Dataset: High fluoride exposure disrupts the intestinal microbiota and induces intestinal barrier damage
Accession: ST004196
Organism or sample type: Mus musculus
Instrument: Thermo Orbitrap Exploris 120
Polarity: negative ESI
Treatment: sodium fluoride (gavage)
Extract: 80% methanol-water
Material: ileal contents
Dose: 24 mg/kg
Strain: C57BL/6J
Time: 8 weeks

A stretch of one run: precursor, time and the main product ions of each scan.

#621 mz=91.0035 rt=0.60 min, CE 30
strong (>30%): 44.998

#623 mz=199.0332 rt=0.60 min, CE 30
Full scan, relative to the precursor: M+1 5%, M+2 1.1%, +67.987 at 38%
strong (>30%): 131.046
medium (5-30%): 113.035 114.019

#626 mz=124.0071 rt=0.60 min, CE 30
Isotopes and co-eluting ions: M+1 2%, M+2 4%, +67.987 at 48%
strong (>30%): 124.007
medium (5-30%): 79.957

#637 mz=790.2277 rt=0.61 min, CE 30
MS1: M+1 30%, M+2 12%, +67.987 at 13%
strong (>30%): 124.007

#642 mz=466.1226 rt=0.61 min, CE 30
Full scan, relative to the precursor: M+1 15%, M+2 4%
strong (>30%): 124.007

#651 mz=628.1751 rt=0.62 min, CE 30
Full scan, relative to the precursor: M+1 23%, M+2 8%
strong (>30%): 124.007

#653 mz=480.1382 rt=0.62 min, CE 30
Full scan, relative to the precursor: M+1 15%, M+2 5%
strong (>30%): 124.007

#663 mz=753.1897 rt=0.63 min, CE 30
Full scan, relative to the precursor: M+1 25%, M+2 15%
strong (>30%): 124.007

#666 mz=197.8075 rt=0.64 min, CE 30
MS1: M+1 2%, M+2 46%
strong (>30%): 162.839 197.807
medium (5-30%): 160.842

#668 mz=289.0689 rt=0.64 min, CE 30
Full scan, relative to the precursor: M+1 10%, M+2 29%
strong (>30%): 124.008 245.089 253.092 289.069
medium (5-30%): 94.086 103.107

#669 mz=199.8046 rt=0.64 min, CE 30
strong (>30%): 74.007 80.965 120.012 136.007 199.805
medium (5-30%): 112.937 162.839 164.836

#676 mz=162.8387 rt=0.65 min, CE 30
strong (>30%): 162.839
weak (<5%): 59.014 101.024

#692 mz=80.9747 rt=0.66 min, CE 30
strong (>30%): 80.975
medium (5-30%): 44.998 67.010 72.044 73.926

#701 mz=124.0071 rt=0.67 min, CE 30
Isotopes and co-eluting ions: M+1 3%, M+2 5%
strong (>30%): 124.007
medium (5-30%): 79.957

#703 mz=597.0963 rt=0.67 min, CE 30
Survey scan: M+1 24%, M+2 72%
strong (>30%): 92.928
medium (5-30%): 124.007

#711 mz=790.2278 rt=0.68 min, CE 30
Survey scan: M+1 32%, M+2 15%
strong (>30%): 124.007

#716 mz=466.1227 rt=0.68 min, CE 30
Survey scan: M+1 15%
strong (>30%): 124.007

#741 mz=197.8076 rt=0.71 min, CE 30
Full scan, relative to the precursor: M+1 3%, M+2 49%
strong (>30%): 162.839 197.808
medium (5-30%): 160.842

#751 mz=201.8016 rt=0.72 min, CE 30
strong (>30%): 80.965 164.836 201.802
medium (5-30%): 74.007 82.961 120.012 136.007 137.011 138.002 166.833

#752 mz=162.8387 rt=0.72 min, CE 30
strong (>30%): 162.839
weak (<5%): 59.014 73.029 94.925 101.024 105.019 119.035 145.050

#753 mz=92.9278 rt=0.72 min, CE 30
strong (>30%): 92.928

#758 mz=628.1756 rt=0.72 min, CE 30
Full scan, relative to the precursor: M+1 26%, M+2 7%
strong (>30%): 124.007

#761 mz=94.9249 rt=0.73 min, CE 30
strong (>30%): 94.925
weak (<5%): 79.957

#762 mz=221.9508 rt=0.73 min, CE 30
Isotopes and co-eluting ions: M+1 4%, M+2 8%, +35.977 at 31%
strong (>30%): 134.919 221.951
medium (5-30%): 157.989

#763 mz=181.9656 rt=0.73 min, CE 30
strong (>30%): 124.007

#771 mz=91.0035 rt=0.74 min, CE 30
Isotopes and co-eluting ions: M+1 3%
strong (>30%): 44.998

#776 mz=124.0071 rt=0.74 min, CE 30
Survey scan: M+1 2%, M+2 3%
strong (>30%): 124.007
medium (5-30%): 79.957

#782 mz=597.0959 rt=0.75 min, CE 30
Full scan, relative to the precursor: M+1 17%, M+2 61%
strong (>30%): 92.928

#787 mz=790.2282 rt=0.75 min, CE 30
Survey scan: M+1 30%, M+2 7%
strong (>30%): 124.007

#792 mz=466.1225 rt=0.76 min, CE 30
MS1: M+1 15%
strong (>30%): 124.007

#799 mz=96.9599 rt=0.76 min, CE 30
strong (>30%): 96.960
weak (<5%): 78.959

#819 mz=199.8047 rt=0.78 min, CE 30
strong (>30%): 74.007 80.965 136.007
medium (5-30%): 112.937 120.012 162.839 164.836 199.805

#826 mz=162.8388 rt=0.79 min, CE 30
strong (>30%): 162.839
weak (<5%): 59.014 89.024

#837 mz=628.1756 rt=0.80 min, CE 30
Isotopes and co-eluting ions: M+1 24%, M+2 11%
strong (>30%): 124.007

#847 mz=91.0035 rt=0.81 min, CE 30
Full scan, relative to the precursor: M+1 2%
strong (>30%): 44.998

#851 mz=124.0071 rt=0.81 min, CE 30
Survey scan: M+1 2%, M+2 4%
strong (>30%): 124.007
medium (5-30%): 79.957

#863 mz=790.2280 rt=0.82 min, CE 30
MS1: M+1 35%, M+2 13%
strong (>30%): 124.007

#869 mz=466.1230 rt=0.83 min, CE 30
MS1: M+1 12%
strong (>30%): 124.007

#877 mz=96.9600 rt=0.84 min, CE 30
strong (>30%): 96.960
weak (<5%): 78.959

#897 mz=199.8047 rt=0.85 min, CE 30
strong (>30%): 74.007 80.965 136.007 162.839 199.805
medium (5-30%): 112.937 120.012 164.836

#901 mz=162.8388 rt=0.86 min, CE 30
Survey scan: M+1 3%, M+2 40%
strong (>30%): 162.839
weak (<5%): 59.014 89.024

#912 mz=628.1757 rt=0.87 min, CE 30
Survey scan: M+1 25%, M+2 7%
strong (>30%): 124.007

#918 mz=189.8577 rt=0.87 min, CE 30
strong (>30%): 143.865
medium (5-30%): 61.988 102.949 132.030 144.959 161.876 189.858

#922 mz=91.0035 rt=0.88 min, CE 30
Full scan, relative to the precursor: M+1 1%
strong (>30%): 44.998

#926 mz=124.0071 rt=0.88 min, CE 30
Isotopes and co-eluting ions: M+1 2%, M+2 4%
strong (>30%): 124.007
medium (5-30%): 79.957

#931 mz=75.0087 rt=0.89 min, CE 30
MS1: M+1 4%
strong (>30%): 75.009
weak (<5%): 72.993

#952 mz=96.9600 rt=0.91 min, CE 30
strong (>30%): 96.960
weak (<5%): 78.959

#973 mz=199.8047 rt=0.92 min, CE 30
strong (>30%): 74.007 80.965 120.012 136.007 199.805
medium (5-30%): 112.937 162.839 164.836
weak (<5%): 142.946

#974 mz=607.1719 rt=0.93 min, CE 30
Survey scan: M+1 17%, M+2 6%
strong (>30%): 103.003
medium (5-30%): 102.957

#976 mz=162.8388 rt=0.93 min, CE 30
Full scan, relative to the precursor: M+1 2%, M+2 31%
strong (>30%): 162.839
weak (<5%): 44.998 59.014 73.030 79.957 80.965 89.024 91.055 119.035 119.050

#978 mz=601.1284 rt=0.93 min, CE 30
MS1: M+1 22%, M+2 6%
strong (>30%): 96.960

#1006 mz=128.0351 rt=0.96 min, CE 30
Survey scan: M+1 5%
strong (>30%): 128.035
weak (<5%): 128.010 128.015 128.060

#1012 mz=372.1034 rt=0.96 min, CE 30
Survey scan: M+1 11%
strong (>30%): 128.035

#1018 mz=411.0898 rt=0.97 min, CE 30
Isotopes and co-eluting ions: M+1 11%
strong (>30%): 167.021

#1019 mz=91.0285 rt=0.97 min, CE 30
strong (>30%): 44.998 91.028
medium (5-30%): 43.019

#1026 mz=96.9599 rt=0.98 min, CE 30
strong (>30%): 96.960
weak (<5%): 78.959

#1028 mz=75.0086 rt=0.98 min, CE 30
strong (>30%): 75.009
weak (<5%): 47.014 72.993

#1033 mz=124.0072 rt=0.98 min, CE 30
strong (>30%): 124.007
medium (5-30%): 79.957

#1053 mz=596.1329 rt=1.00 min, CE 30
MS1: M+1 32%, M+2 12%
strong (>30%): 415.059
medium (5-30%): 180.066 307.002 325.012
weak (<5%): 416.061

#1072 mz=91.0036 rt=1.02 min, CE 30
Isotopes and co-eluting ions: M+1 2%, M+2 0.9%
strong (>30%): 44.998

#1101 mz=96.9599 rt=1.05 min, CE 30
strong (>30%): 96.960
weak (<5%): 78.959

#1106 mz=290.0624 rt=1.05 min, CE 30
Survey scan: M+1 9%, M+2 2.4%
strong (>30%): 61.988 229.017
medium (5-30%): 120.960 128.035 138.970 200.056

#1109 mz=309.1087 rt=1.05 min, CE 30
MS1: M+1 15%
strong (>30%): 128.035 180.066 265.119 291.099 309.112
medium (5-30%): 59.014 89.024 102.056 185.057 219.077

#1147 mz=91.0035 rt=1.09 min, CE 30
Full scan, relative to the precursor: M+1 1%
strong (>30%): 44.998

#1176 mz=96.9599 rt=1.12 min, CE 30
strong (>30%): 96.960
weak (<5%): 78.959

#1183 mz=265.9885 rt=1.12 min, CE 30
strong (>30%): 150.042 219.983
medium (5-30%): 176.057 237.993

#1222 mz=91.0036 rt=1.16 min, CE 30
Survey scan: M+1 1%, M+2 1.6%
strong (>30%): 44.998

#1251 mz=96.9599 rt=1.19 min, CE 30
strong (>30%): 96.960
weak (<5%): 78.959

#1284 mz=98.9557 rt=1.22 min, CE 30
strong (>30%): 98.956
medium (5-30%): 55.019
weak (<5%): 71.014 72.993 74.029

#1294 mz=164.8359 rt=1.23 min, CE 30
strong (>30%): 164.836
medium (5-30%): 80.965 96.960 147.045
weak (<5%): 63.063 79.957 119.050 120.046

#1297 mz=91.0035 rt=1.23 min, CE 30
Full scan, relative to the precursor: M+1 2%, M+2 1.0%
strong (>30%): 44.998

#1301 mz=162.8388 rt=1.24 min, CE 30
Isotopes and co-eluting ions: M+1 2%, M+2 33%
strong (>30%): 162.839
weak (<5%): 44.998 59.014 73.029 79.957 91.055 119.050

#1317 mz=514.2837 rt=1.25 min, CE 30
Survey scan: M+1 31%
strong (>30%): 514.283
weak (<5%): 96.960 300.353 467.161

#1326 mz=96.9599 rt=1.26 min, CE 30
strong (>30%): 96.960
weak (<5%): 78.959

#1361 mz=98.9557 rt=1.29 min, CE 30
strong (>30%): 98.956
medium (5-30%): 55.019
weak (<5%): 71.014 72.993

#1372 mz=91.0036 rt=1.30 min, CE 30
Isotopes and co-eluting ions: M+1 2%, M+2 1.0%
strong (>30%): 44.998

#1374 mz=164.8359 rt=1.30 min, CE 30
strong (>30%): 164.836
medium (5-30%): 80.965 96.960 147.045
weak (<5%): 62.073 79.957 130.918

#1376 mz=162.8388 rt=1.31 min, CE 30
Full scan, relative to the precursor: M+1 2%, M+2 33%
strong (>30%): 162.839
weak (<5%): 59.014 73.030 79.957 91.055 119.050

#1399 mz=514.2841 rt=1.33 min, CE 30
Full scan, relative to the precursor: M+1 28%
strong (>30%): 514.283
weak (<5%): 96.960 104.065 106.063

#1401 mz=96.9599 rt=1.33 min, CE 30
strong (>30%): 96.960
weak (<5%): 78.959

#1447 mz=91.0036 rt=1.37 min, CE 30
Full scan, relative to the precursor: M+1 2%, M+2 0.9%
strong (>30%): 44.998

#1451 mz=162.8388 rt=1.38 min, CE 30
strong (>30%): 162.839
weak (<5%): 59.014 73.029 79.957 91.055 119.050

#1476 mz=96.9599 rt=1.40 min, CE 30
strong (>30%): 96.960
weak (<5%): 78.959

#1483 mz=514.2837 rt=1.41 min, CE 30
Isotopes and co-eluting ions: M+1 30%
strong (>30%): 514.283
weak (<5%): 96.054 96.960 222.178

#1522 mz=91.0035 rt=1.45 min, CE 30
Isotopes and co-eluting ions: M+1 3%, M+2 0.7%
strong (>30%): 44.998

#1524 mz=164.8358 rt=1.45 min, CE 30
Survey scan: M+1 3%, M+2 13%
strong (>30%): 164.836
medium (5-30%): 147.045
weak (<5%): 78.045 79.957 80.965 95.995 96.960 101.941 102.038 119.050

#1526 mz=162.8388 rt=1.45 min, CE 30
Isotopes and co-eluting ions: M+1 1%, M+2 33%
strong (>30%): 162.839
weak (<5%): 44.998 59.014 73.029 91.055 119.050

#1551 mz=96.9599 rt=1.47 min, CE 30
strong (>30%): 96.960
weak (<5%): 78.959

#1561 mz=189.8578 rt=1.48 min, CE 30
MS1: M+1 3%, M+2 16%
strong (>30%): 143.865 161.875
medium (5-30%): 61.988 102.949 146.938 189.858

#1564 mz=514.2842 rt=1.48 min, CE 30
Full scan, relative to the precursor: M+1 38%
strong (>30%): 514.283
weak (<5%): 57.144 72.556 77.300 96.655 96.877 149.519 171.687

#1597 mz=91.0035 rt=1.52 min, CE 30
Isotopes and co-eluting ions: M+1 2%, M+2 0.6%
strong (>30%): 44.998

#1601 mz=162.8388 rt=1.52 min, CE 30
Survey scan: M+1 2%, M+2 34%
strong (>30%): 162.839
weak (<5%): 59.014 73.029 74.033 91.055 119.050

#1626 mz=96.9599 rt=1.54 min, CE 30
strong (>30%): 96.960
weak (<5%): 78.959

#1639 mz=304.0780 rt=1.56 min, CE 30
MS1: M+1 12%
strong (>30%): 61.988
medium (5-30%): 80.965
weak (<5%): 160.842

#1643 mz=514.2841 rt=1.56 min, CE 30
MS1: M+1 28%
strong (>30%): 514.283
weak (<5%): 57.143 60.446 157.620 188.060 452.070

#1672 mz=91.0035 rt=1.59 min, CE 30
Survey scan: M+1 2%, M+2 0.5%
strong (>30%): 44.998

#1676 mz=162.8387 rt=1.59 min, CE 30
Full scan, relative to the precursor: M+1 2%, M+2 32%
strong (>30%): 162.839
weak (<5%): 44.998 59.014 91.055 119.050

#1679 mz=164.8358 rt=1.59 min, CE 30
strong (>30%): 164.836
medium (5-30%): 147.045
weak (<5%): 53.902 69.988 79.957 80.965 95.860 96.960 145.119 145.887

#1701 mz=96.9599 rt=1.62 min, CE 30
strong (>30%): 96.960
weak (<5%): 78.959

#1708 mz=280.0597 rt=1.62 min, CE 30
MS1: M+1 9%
strong (>30%): 64.102 64.408 77.387 84.156 86.764 164.057
